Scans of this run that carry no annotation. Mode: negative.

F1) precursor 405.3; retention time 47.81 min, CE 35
(309.2,4%) (312.4,3%) (321.1,5%) (336.8,2%) (337.8,7%) (341.3,10%) (347.1,5%) (359.2,100%) (360.2,4%) (361.1,11%) (369.3,7%) (370.2,14%) (387.0,25%) (390.5,4%)

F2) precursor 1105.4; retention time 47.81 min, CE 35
(385.2,35%) (996.2,100%) (1048.8,65%) (1085.0,23%)

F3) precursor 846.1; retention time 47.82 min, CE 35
(732.1,100%) (765.5,8%) (792.1,7%) (800.0,9%) (804.6,13%) (828.0,12%)

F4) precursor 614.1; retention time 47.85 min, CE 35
(265.2,24%) (490.9,25%) (545.9,40%) (549.8,25%) (550.9,62%) (551.7,30%) (567.9,32%) (570.1,62%) (571.0,21%) (577.0,20%) (582.3,36%) (588.9,20%) (595.9,100%) (605.8,33%)

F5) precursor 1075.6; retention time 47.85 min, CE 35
(787.4,74%) (1033.9,82%) (1066.3,100%)

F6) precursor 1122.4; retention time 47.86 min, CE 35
(1104.5,100%) (1108.3,77%)

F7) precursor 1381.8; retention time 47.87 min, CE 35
(1363.4,100%)

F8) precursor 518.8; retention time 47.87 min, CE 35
(202.2,25%) (404.0,51%) (423.3,47%) (433.1,35%) (447.3,35%) (450.9,26%) (472.5,37%) (474.9,47%) (480.5,68%) (482.1,65%) (486.7,50%) (491.2,100%) (500.4,64%) (501.2,86%)

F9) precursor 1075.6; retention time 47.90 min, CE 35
(969.1,100%) (1036.0,74%)

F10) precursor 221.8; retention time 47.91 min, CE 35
(97.0,3%) (177.7,16%) (186.1,4%) (193.3,4%) (203.1,68%) (203.9,100%) (205.0,3%) (205.9,7%) (206.9,5%) (221.9,7%)

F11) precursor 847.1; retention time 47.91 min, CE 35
(754.5,100%) (779.6,40%) (784.2,33%) (800.1,40%) (800.9,30%) (819.3,39%) (827.7,77%) (832.7,48%) (847.2,63%)

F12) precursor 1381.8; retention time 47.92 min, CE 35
(1318.8,100%)

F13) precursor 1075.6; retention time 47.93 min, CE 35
(950.1,93%) (1007.0,42%) (1058.8,100%) (1059.9,49%)

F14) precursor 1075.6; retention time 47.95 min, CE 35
(1054.5,100%) (1067.3,94%)

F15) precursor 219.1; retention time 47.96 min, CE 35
(174.9,1%) (201.1,100%) (202.0,5%) (203.2,3%)

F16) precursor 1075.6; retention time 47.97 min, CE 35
(938.8,51%) (1030.2,47%) (1031.8,11%) (1058.4,100%)

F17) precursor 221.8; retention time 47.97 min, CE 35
(154.2,2%) (161.3,7%) (176.1,10%) (177.9,6%) (185.1,2%) (185.9,2%) (192.4,3%) (201.0,2%) (203.1,82%) (204.0,100%) (206.8,2%) (221.9,13%)

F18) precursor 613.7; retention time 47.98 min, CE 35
(419.4,50%) (453.8,33%) (512.7,92%) (530.3,34%) (537.5,64%) (549.2,59%) (567.1,36%) (567.8,93%) (570.0,100%) (575.0,46%) (594.8,57%) (596.0,34%) (604.8,64%) (613.8,81%)

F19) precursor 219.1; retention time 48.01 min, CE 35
(173.1,2%) (175.0,1%) (183.0,1%) (201.1,100%) (201.9,4%) (203.2,4%)

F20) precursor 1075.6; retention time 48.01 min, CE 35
(1025.2,78%) (1040.4,63%) (1058.9,100%)

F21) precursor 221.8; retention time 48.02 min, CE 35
(71.0,4%) (83.0,3%) (125.1,4%) (175.8,3%) (177.2,1%) (178.3,8%) (194.2,2%) (201.3,2%) (203.2,79%) (203.8,100%) (204.8,5%) (221.7,4%)

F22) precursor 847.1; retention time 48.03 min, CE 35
(798.4,63%) (816.8,26%) (830.1,64%) (830.9,100%) (846.7,94%)

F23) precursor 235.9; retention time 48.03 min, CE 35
(142.7,1%) (145.9,100%) (162.9,2%) (166.1,1%) (172.1,4%) (181.0,1%) (190.0,10%) (191.4,40%) (192.2,18%) (207.2,4%) (217.2,13%) (218.2,14%)

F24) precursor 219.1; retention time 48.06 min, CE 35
(175.0,2%) (201.1,100%) (201.8,9%) (203.2,2%)

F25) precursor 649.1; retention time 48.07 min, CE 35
(361.6,6%) (509.0,23%) (602.9,100%) (605.5,52%) (625.0,7%) (629.7,18%) (630.8,100%) (640.0,4%) (648.9,31%)

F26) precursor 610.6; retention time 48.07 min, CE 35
(428.4,53%) (434.4,91%) (483.8,37%) (526.3,80%) (528.7,31%) (531.5,40%) (546.9,47%) (563.7,51%) (564.7,100%) (578.3,24%) (591.9,72%) (592.9,56%) (602.1,45%) (610.9,39%)

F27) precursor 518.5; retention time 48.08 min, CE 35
(291.0,88%) (293.0,43%) (327.2,50%) (370.1,39%) (388.1,33%) (398.3,23%) (422.2,44%) (438.2,23%) (446.4,39%) (472.2,47%) (472.9,42%) (483.1,68%) (500.4,100%) (505.0,41%)

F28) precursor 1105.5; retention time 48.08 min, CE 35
(774.0,13%) (976.0,8%) (1019.1,29%) (1060.2,26%) (1081.5,22%) (1086.2,100%) (1095.7,28%) (1097.8,48%)

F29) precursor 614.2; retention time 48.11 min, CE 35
(362.0,6%) (412.6,9%) (427.8,6%) (526.2,37%) (528.0,14%) (550.5,9%) (568.5,21%) (569.5,43%) (570.9,8%) (573.2,21%) (575.7,57%) (591.0,20%) (595.9,100%) (597.9,34%)

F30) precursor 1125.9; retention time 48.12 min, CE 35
(1061.5,23%) (1107.1,100%)

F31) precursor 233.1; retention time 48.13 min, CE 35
(189.0,3%) (215.1,100%) (218.1,1%) (233.2,3%)

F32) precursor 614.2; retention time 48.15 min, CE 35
(365.3,8%) (383.0,10%) (541.0,54%) (568.1,100%) (568.8,28%) (570.0,25%) (571.1,13%) (577.8,20%) (584.0,36%) (588.3,14%) (596.1,97%) (596.9,18%) (604.3,28%)

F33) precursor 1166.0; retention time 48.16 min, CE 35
(906.3,19%) (943.7,25%) (1005.7,100%) (1006.4,22%) (1123.7,27%) (1146.3,7%) (1147.7,8%) (1149.9,37%)

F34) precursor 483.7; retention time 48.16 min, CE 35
(337.1,38%) (367.9,29%) (387.3,35%) (388.2,50%) (398.0,27%) (420.0,23%) (437.5,100%) (442.3,63%) (445.9,39%) (446.7,31%) (447.4,21%) (448.5,48%) (465.2,36%) (466.3,63%)

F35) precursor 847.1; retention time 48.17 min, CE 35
(629.8,98%) (646.2,20%) (778.9,30%) (802.1,42%) (828.8,100%) (829.5,16%) (833.8,51%) (847.3,81%)

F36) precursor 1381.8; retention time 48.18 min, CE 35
(1355.0,100%) (1362.8,40%)

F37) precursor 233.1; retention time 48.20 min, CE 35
(189.0,1%) (191.0,2%) (215.1,100%) (217.1,3%) (233.2,3%)

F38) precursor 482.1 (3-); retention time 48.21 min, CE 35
(408.0,40%) (409.8,35%) (421.2,62%) (435.3,93%) (436.2,100%) (437.5,39%) (438.4,49%) (441.4,34%) (444.2,86%) (446.5,56%) (472.7,76%) (481.9,39%) (599.6,81%) (934.5,42%)

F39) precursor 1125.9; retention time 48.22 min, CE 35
(1104.7,100%) (1116.6,14%)

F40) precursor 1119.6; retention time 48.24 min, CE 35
(909.0,100%)

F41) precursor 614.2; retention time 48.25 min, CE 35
(292.4,13%) (349.0,8%) (480.8,32%) (546.9,13%) (558.8,16%) (567.8,77%) (569.6,71%) (571.8,9%) (574.5,12%) (581.7,52%) (582.3,100%) (595.2,7%) (605.7,34%) (614.4,26%)

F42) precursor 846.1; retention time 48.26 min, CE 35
(693.9,77%) (757.2,33%) (760.4,12%) (798.9,41%) (814.0,100%) (819.0,68%) (828.0,32%) (829.2,16%)

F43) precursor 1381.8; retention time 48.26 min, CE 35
(1354.9,100%)

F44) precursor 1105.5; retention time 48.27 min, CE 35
(523.9,20%) (644.3,48%) (701.5,34%) (1067.8,100%) (1074.5,59%) (1086.0,54%)

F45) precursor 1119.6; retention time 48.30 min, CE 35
(1101.5,100%) (1114.9,54%)

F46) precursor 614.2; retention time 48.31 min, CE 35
(311.5,38%) (345.0,22%) (408.1,29%) (430.0,16%) (466.5,22%) (507.6,13%) (523.9,19%) (529.3,20%) (547.7,23%) (566.9,31%) (568.0,42%) (595.7,38%) (604.5,100%) (605.4,49%)

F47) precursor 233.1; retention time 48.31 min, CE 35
(189.0,5%) (197.1,1%) (215.1,100%) (216.0,2%) (217.2,4%) (233.2,2%)

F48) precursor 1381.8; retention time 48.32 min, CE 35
(1351.3,100%)

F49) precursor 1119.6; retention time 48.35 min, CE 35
(1024.6,100%) (1072.7,41%) (1097.0,53%) (1101.3,47%)

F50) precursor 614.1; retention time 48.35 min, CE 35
(537.1,28%) (551.4,19%) (555.3,29%) (567.6,100%) (568.3,22%) (570.1,12%) (571.2,97%) (578.1,14%) (582.0,40%) (591.9,66%) (596.1,38%) (605.1,76%) (609.6,33%) (614.1,40%)

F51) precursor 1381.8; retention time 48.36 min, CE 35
(1307.8,100%) (1349.3,99%) (1372.8,32%)

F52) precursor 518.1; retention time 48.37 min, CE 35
(410.4,40%) (416.2,16%) (417.3,20%) (434.0,23%) (446.5,31%) (464.7,39%) (472.5,100%) (480.4,12%) (481.0,15%) (482.4,75%) (484.8,14%) (500.1,75%) (509.8,32%) (518.0,25%)

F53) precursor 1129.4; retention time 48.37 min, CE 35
(1110.1,100%) (1129.7,68%)

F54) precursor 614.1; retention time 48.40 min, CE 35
(223.2,30%) (465.1,17%) (518.0,16%) (529.0,16%) (552.0,15%) (559.1,39%) (567.8,92%) (576.7,25%) (586.1,27%) (591.0,25%) (592.5,100%) (596.1,94%) (604.9,29%) (605.9,31%)

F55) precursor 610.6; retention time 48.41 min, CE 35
(300.8,7%) (526.0,5%) (539.4,9%) (542.1,9%) (547.3,19%) (550.3,9%) (551.8,14%) (564.1,35%) (568.0,9%) (582.0,15%) (591.5,9%) (592.5,31%) (601.9,100%) (610.9,16%)

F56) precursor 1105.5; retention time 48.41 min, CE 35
(664.2,29%) (1068.3,18%) (1086.1,100%) (1086.8,6%) (1105.4,16%)

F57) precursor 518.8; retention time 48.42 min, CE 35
(256.9,24%) (332.1,29%) (378.0,10%) (396.9,16%) (441.0,31%) (447.3,13%) (450.9,25%) (456.5,10%) (457.3,8%) (459.7,33%) (463.1,35%) (480.0,7%) (482.3,100%) (501.3,38%)

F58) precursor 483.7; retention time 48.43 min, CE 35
(241.1,39%) (292.9,35%) (310.9,100%) (337.1,71%) (350.0,32%) (404.1,46%) (421.4,43%) (437.1,50%) (438.0,36%) (447.0,54%) (462.0,66%) (463.1,72%) (464.6,59%) (474.4,98%)

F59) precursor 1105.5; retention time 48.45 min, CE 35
(982.4,73%) (1068.9,47%) (1086.1,100%)

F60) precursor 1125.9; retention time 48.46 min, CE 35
(910.8,58%) (993.2,43%) (1067.4,61%) (1103.5,46%) (1107.7,100%) (1110.4,34%) (1116.5,80%)

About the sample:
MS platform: LTQ-FT (Thermo Fisher Scientific)
Run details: blank injection
Title: LC-MS analysis of parsley
